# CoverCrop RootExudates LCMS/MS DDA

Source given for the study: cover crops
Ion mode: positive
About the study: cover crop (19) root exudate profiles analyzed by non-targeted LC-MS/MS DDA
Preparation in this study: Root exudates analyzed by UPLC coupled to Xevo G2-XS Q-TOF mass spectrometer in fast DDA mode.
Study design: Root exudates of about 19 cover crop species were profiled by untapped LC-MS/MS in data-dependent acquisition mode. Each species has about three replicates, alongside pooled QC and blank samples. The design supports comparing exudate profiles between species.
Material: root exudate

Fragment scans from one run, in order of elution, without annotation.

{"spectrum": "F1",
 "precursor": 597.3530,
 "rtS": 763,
 "MZ": [109.105,133.108,177.114,207.051,232.123,238.182,271.924,351.956,461.398,461.798,479.273,539.941,545.581,556.357,562.430,565.358,597.360],
 "rel_int": [6,6,5,9,14,6,5,8,4,5,5,5,5,6,4,6,100]}

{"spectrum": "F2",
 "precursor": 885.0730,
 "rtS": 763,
 "MZ": [117.089,159.095,195.126,232.194,358.088,359.266,448.451,515.264,546.388,558.443,611.210,614.871,615.522,615.653,616.965,629.273,653.201,662.928,697.895,753.615,771.248,807.294,817.575,840.533,842.638,845.144,849.602,850.601,851.524,867.182,870.399,885.068],
 "rel_int": [1,1,1,2,1,2,2,1,1,2,2,1,1,2,2,1,2,1,1,1,1,1,1,2,1,1,1,3,1,2,1,100]}

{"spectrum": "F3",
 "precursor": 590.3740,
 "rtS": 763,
 "MZ": [98.105,101.062,105.071,110.034,152.079,195.061,206.107,233.169,315.203,327.264,427.364,437.224,472.344,475.342,483.573,493.315,529.421,534.829,545.846,559.011,562.381,575.282,577.384],
 "rel_int": [21,26,17,25,42,22,18,17,58,24,17,24,18,19,100,19,19,41,19,42,19,20,66]}

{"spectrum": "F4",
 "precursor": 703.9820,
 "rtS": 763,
 "MZ": [59.048,117.094,131.067,133.100,175.136,206.141,215.161,244.174,291.211,371.242,373.312,392.823,397.254,415.144,431.333,434.272,463.224,469.967,487.327,540.436,563.502,564.508,604.385,606.537,646.451,671.602],
 "rel_int": [31,100,37,36,71,40,31,82,31,33,31,52,33,60,67,52,42,37,36,42,69,69,60,36,31,33]}

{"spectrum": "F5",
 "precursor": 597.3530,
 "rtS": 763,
 "MZ": [144.078,147.122,177.114,182.130,225.148,234.135,247.141,259.087,263.106,349.088,358.091,367.241,371.135,371.248,384.355,397.288,404.859,420.332,479.535,496.328,524.411,533.202,549.974,554.466,555.414,556.430,557.385,561.383,567.859,573.939,579.483,592.858],
 "rel_int": [22,35,23,39,24,24,24,26,25,28,28,23,28,22,21,32,100,82,28,31,47,46,35,21,24,26,24,25,25,42,21,25]}

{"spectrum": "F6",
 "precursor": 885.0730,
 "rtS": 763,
 "MZ": [105.068,279.087,305.246,374.107,431.487,477.273,543.023,555.234,583.172,650.210,657.180,657.904,690.255,756.481,756.718,761.525,766.407,767.296,768.310,778.898,783.460,791.092,793.419,808.319,818.518,829.402,850.929,862.520,867.820,868.217,869.083,880.501,881.528,885.066],
 "rel_int": [2,2,7,3,2,2,3,4,2,2,6,2,2,2,3,4,2,5,4,3,2,2,2,3,3,2,2,4,2,2,2,2,2,100]}

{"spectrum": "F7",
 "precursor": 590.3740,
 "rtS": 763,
 "MZ": [101.056,248.103,258.814,277.221,291.214,301.151,335.039,335.241,338.998,341.224,361.242,373.077,417.321,445.271,480.906,535.057,540.440,568.005,568.691],
 "rel_int": [34,36,33,94,41,43,40,34,34,34,70,59,56,96,36,100,37,34,57]}

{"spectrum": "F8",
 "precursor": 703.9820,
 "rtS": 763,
 "MZ": [117.088,117.096,131.069,145.091,153.057,157.129,175.111,175.127,177.117,191.139,193.111,193.125,222.132,231.152,233.159,291.214,291.225,308.175,427.243,428.076,441.345,517.249,520.153,526.123,564.511,603.418,606.610,613.175,677.831,690.444,691.109],
 "rel_int": [68,94,58,53,100,55,41,39,52,41,39,87,37,56,89,37,38,98,44,44,37,41,37,42,44,44,37,67,56,44,47]}

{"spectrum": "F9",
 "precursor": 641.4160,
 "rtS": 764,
 "MZ": [640.923,641.431],
 "rel_int": [2,100]}

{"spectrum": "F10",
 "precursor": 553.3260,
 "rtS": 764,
 "MZ": [99.084,114.049,134.092,137.132,138.101,157.123,295.158,317.275,377.669,393.283,399.187,449.356,461.273,462.005,465.234,476.370,485.952,490.328,494.362,497.740,508.365,509.233,512.598,515.455,517.302,532.673,540.373,543.595],
 "rel_int": [56,38,39,36,44,45,59,30,67,55,100,30,41,42,41,39,45,36,76,33,42,32,42,36,32,32,36,62]}

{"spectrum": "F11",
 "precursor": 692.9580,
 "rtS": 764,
 "MZ": [59.052,69.073,131.071,140.959,175.138,182.926,184.136,217.000,244.167,345.204,356.350,389.065,410.756,438.241,451.163,473.292,482.328,519.931,552.492,554.466,579.368,621.351,629.503,629.526,635.051,644.414,652.430,665.444,670.737,671.076,675.454,692.968],
 "rel_int": [2,1,1,1,1,1,1,2,1,1,1,1,1,1,1,1,1,1,2,1,1,1,1,1,1,1,1,1,1,1,1,100]}

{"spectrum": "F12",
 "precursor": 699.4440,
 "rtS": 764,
 "MZ": [89.055,117.090,175.133,186.124,204.148,207.135,227.127,265.140,269.093,277.201,292.197,299.090,353.327,366.302,383.700,389.046,407.247,415.279,425.246,440.287,466.361,484.089,488.156,489.437,510.395,520.753,545.378,587.754,590.843,653.292,656.432,681.331,684.944],
 "rel_int": [40,42,56,68,56,54,40,46,42,48,44,88,62,48,70,66,52,44,38,42,72,54,94,100,50,46,66,52,40,38,54,50,38]}

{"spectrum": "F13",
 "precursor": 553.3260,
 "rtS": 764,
 "MZ": [60.044,103.066,139.074,159.117,166.132,175.105,242.218,263.174,267.129,291.154,299.292,335.314,338.966,382.929,384.934,385.176,385.244,425.251,468.303,481.416,497.242,500.465,516.832,531.831],
 "rel_int": [57,41,43,50,70,44,37,39,100,46,39,41,48,37,44,52,43,46,56,37,39,50,37,65]}

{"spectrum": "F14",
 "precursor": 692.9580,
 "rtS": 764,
 "MZ": [76.080,101.058,101.067,117.092,173.126,175.135,190.137,199.076,243.153,256.825,317.050,370.042,409.196,454.430,515.482,519.047,540.261,598.376,608.407,608.528,609.471,611.394,613.507,623.386,646.447,647.427,649.437,670.078,678.944,692.966],
 "rel_int": [2,1,2,1,1,1,1,1,1,1,1,1,1,1,1,1,1,1,1,1,1,1,1,1,1,1,1,1,1,100]}

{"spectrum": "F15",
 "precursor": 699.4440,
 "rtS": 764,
 "MZ": [89.065,117.088,117.102,133.086,171.124,225.082,233.174,289.153,399.212,415.255,429.285,443.250,461.948,478.302,488.345,513.391,545.371,546.338,571.375,572.484,575.540,593.772,613.401,649.389,656.410,663.419,679.775,686.234,690.928,699.453],
 "rel_int": [2,2,1,1,1,1,2,1,1,1,2,1,1,1,1,2,1,1,2,3,1,1,2,1,1,1,2,1,2,100]}

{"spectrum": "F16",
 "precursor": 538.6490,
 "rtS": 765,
 "MZ": [98.108,107.972,113.024,117.088,118.976,144.078,191.127,205.123,282.933,283.169,284.272,298.285,328.390,330.806,413.325,426.357,461.394,473.460,477.370,497.288,497.333,497.390,499.319],
 "rel_int": [96,51,44,47,36,33,38,40,36,30,34,29,30,29,33,32,30,40,38,53,30,27,100]}

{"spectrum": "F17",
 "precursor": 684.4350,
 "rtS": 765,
 "MZ": [57.069,97.102,101.054,103.075,103.082,113.134,131.105,132.103,144.064,147.096,151.081,161.126,227.236,257.248,269.122,271.261,315.295,325.308,343.121,343.318,346.218,359.301,426.142,431.107,458.300,535.424,591.418,597.431,625.551,640.441,644.346,644.368,667.517,668.541],
 "rel_int": [24,22,25,22,22,22,36,29,22,30,24,35,53,25,28,79,27,24,34,48,66,35,27,27,24,64,100,24,30,27,22,24,27,22]}

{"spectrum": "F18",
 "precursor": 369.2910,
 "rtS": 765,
 "MZ": [83.082,84.042,95.089,97.112,107.088,109.103,111.115,119.051,120.015,123.121,127.009,132.091,133.061,139.074,139.146,163.119,165.162,166.053,189.131,192.114,193.085,193.097,204.143,210.153,223.136,226.126,228.196,235.135,237.179,246.178,246.197,269.189,287.194,302.070,323.182,335.922],
 "rel_int": [25,31,97,40,28,54,60,28,26,31,39,28,31,33,44,33,35,35,25,25,39,28,33,28,54,49,28,62,33,26,100,26,28,71,26,28]}

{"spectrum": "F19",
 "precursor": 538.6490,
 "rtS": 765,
 "MZ": [105.068,128.949,133.090,227.067,239.153,257.201,283.190,284.293,311.003,332.280,383.276,412.286,413.324,413.344,414.331,415.814,423.211,427.266,447.311,497.286,497.415,498.306,502.399,521.311],
 "rel_int": [17,69,16,18,28,16,28,16,27,25,22,27,28,28,19,19,18,16,16,100,21,23,18,16]}

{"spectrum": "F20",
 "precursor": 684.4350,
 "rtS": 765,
 "MZ": [101.067,111.115,117.098,131.109,132.112,145.129,147.099,175.126,197.055,197.231,203.165,211.158,213.229,227.233,271.266,274.034,299.195,307.218,311.267,359.315,373.314,423.283,470.993,484.993,497.321,537.385,559.356,580.894,625.439,632.434,641.432,643.254,643.385,644.317,656.340,678.416],
 "rel_int": [62,54,100,54,45,47,51,43,56,49,43,62,41,51,93,49,62,45,39,82,45,45,39,41,39,69,49,54,60,45,60,75,41,52,41,43]}

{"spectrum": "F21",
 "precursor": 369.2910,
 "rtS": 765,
 "MZ": [93.034,95.085,105.067,109.100,111.085,111.119,121.115,137.091,137.130,159.065,163.149,164.075,164.116,165.086,171.119,181.084,207.216,216.097,221.117,226.113,235.128,246.190,249.139,271.173,285.275,324.325,329.209,352.163],
 "rel_int": [18,17,16,57,29,14,100,34,14,16,18,17,26,20,17,18,35,15,14,19,14,16,17,15,35,14,22,17]}

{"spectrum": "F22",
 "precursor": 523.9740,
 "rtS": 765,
 "MZ": [81.078,178.132,196.115,198.860,233.184,236.195,240.996,245.129,258.081,280.093,283.126,283.168,386.341,395.260,412.068,447.444,458.332,461.128,461.359,469.661,484.327,486.402,496.246,522.254],
 "rel_int": [100,56,26,19,20,19,19,93,37,23,39,20,28,20,19,25,19,24,20,27,21,32,23,33]}

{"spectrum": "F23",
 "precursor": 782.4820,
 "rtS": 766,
 "MZ": [89.063,137.101,186.115,201.117,241.174,294.029,307.119,393.292,393.310,413.256,413.275,489.080,505.734,566.061,582.336,588.793,605.289,613.095,615.416,647.154,648.701,651.203,668.991,699.759,728.148,747.489,753.496,753.526,753.995,754.492,763.103,782.487],
 "rel_int": [1,1,1,1,1,3,1,12,7,5,6,1,1,1,1,1,1,1,1,1,1,1,1,1,3,1,1,1,1,1,1,100]}

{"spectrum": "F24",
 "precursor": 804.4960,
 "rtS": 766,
 "MZ": [133.079,141.018,191.128,236.151,247.055,265.173,266.860,335.075,341.339,413.267,414.146,414.271,415.271,415.289,434.344,450.767,465.270,468.780,487.800,514.744,574.960,601.377,617.108,645.425,647.476,668.645,709.098,741.460,753.473,774.507,774.531,774.998,776.019,782.186,802.741,804.500],
 "rel_int": [1,1,1,1,1,1,1,1,1,79,1,70,8,4,1,1,1,1,1,1,1,1,2,1,1,1,1,2,1,1,1,4,1,1,1,100]}

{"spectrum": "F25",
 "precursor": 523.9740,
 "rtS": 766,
 "MZ": [82.947,89.059,107.085,125.095,154.981,201.160,221.100,252.169,282.797,284.294,292.121,389.253,397.934,398.280,429.357,445.253,461.492,465.373,474.207,483.316,485.417,522.412],
 "rel_int": [25,23,23,23,32,23,27,30,53,23,25,25,32,24,42,25,30,23,30,65,100,42]}

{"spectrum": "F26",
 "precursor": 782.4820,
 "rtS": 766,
 "MZ": [107.051,147.068,233.168,268.701,393.253,393.299,394.295,404.199,413.268,414.277,442.383,472.223,483.344,525.589,574.301,599.506,603.387,670.254,717.445,724.035,735.448,752.491,752.962,753.489,782.488],
 "rel_int": [1,1,1,1,1,58,1,1,27,2,1,1,1,1,1,1,1,1,1,1,1,1,1,1,100]}

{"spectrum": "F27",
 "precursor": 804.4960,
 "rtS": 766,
 "MZ": [413.267,413.299,414.269,415.275,752.178,754.484,774.981,804.501],
 "rel_int": [100,2,91,8,1,1,2,40]}

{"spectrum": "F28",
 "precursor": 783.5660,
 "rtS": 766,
 "MZ": [393.297,394.302,413.266,414.268],
 "rel_int": [100,14,40,11]}

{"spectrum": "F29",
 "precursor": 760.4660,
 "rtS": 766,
 "MZ": [137.102,162.994,171.104,173.117,174.115,177.110,221.138,231.153,239.142,240.110,251.190,279.137,291.214,292.943,308.223,392.104,436.287,454.127,455.738,463.779,509.698,526.320,568.109,572.366,585.510,597.918,608.097,654.446,679.216,686.029,693.312,699.399,731.475,731.964,746.825,760.475],
 "rel_int": [1,1,1,1,1,1,1,1,1,1,1,1,1,1,1,1,1,1,1,1,1,1,1,1,1,1,1,1,1,1,1,1,2,1,1,100]}

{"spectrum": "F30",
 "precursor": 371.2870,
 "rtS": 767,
 "MZ": [83.047,83.058,83.085,84.088,85.102,94.072,101.059,101.067,111.044,112.048,121.097,126.101,129.054,130.060,135.109,141.070,145.027,156.986,162.126,163.155,178.960,219.995,231.033,246.101,248.219,257.202,257.227,270.236,271.208,285.191,286.247,301.181,311.008,314.303,330.282,354.293],
 "rel_int": [9,2,2,2,3,2,60,16,100,2,2,2,79,3,2,2,2,2,2,2,4,4,2,2,3,2,2,2,2,2,2,2,2,6,3,2]}
